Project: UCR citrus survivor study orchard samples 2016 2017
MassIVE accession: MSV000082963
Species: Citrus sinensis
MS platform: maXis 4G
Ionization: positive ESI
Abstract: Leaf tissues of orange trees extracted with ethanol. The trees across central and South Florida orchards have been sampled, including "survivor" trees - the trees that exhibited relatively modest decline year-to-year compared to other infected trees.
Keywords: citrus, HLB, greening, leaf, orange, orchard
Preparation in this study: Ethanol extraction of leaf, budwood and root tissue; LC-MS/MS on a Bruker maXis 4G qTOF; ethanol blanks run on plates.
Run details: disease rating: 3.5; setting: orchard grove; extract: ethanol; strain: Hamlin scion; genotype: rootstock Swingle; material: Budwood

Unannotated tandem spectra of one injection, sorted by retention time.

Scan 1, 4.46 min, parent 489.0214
strong (>30%): 255.0064 257.0055
medium (5-30%): 149.1353 161.0572 199.1170 235.0194 256.0092 259.0006 259.0990 273.0147 369.1777 371.6785 372.1717 428.8492 464.8733 486.3010
weak (<5%): 177.0506 193.1007 211.7823 225.0954 275.0050 293.1520 394.8301 396.3964 411.6561 429.8630 453.2005 471.2051

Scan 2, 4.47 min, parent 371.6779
strong (>30%): 371.6765
medium (5-30%): 196.1044 272.1262 284.1438 285.1458 327.1580 327.6522 328.1705 330.1007 340.6680 341.1763 349.6602 350.1761
weak (<5%): 88.9367 105.0336 255.0667 259.1089 273.1185 278.1355 279.1328 280.0727 290.1234 301.1321 311.0536 338.8829 339.1502 339.6742 358.2029

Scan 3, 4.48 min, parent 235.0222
strong (>30%): 235.0232
weak (<5%): 123.0431 159.9729 161.9683 171.0820 188.9745 190.0623 199.0177 203.1154 203.9860 207.9758 211.9768 212.0559 212.9711 216.9427 226.0966 229.9957 231.0899 231.9335 232.9351

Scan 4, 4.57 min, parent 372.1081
strong (>30%): 258.0793 287.0819 327.1597 330.0985 331.1066 372.1107
medium (5-30%): 84.9564 144.9869 237.0904 240.0755 253.0794 257.0679 259.0553 285.0472 286.0670 288.0826 297.0680 298.0730 312.0909 321.3860 324.0880 327.3949 328.0482 329.1059 340.1185 349.0612 354.8183 358.4388

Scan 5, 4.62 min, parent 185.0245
strong (>30%): 161.0373 170.0408 182.0541
medium (5-30%): 119.9767 126.0350 133.0399 133.9874 142.0792 142.9876 143.9858 148.1672 159.0712 161.0848 161.9810 162.0063 172.9663 173.1044 174.9807 179.0237

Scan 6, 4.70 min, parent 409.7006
strong (>30%): 409.6994
medium (5-30%): 130.0643
weak (<5%): 198.0117 225.0920 229.0887 238.0598 276.1469 292.0760 297.1132 299.9779 301.8479 306.1764 321.0803 334.9019 341.1617 345.1625 345.6685 349.1371 353.9631 361.1923 374.3808 374.6884 381.1889 389.8932 394.1768 395.7025 400.6977 406.1815

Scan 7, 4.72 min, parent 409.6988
strong (>30%): 409.6997
medium (5-30%): 130.0656
weak (<5%): 98.1250 131.0665 170.0620 171.0266 185.0251 260.0952 264.0702 331.6719 339.1658 342.1375 345.1697 349.1416 360.1828 360.6810 367.1779 368.9413 370.8877 374.1866 374.6810 387.6843 388.9006 395.7040 396.1919 401.7055

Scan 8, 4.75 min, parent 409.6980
strong (>30%): 409.6969
medium (5-30%): 130.0631 170.0648 320.1790 381.8477 388.8965 395.7026
weak (<5%): 127.0359 129.0558 155.0709 156.0280 248.1137 275.0737 281.0874 286.0597 344.1583 345.1647 366.4005 367.1963 368.1052 370.8895 374.1831 375.1798 380.1171 381.1180 384.9510 389.6652 398.8591

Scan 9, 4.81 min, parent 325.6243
strong (>30%): 95.0106 95.0870 182.1119 183.0889 191.0327 213.0610 220.0813 228.0747 244.9850 254.0909 259.1018 282.1066 282.3302 284.9383 285.1104 294.1052 297.1093 300.9068 305.1152 309.1854
medium (5-30%): 186.0535 197.0943 211.0764 239.0707 241.0459 284.7630 303.1259 304.0882

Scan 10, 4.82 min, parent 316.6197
strong (>30%): 282.0945
medium (5-30%): 149.0615 246.0838 259.1015 260.1040 273.0923 283.0960 285.0999 291.0980 294.1087 296.1038 315.0874
weak (<5%): 135.0289 167.0855 182.0580 195.0478 200.0783 207.0978 209.0804 211.0820 222.9497 225.2591 229.1007 234.0722 238.0854 242.1013 261.1158 268.0980

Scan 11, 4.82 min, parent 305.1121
strong (>30%): 259.0966 282.0961
medium (5-30%): 115.9994 134.0666 141.0703 158.9975 160.0429 198.0816 199.0703 200.0901 205.0417 211.0599 214.0760 215.0816 216.0915 219.0728 220.0810 227.1452 236.0814 244.0045 251.0935 271.0989 274.2862 281.0817 290.0796 292.1219 293.0955 297.0552

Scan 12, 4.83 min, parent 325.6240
strong (>30%): 136.0477 158.9736 170.0693 185.0482 200.0708 211.0772 214.0885 222.0455 224.0885 239.0680 242.0612 255.0613 262.0938 271.1039 280.9466 282.0677 282.0938 285.1229 290.0832 293.2039 293.3033 294.0832 294.1042 297.1132 302.0950 304.1051 317.1014 321.0793
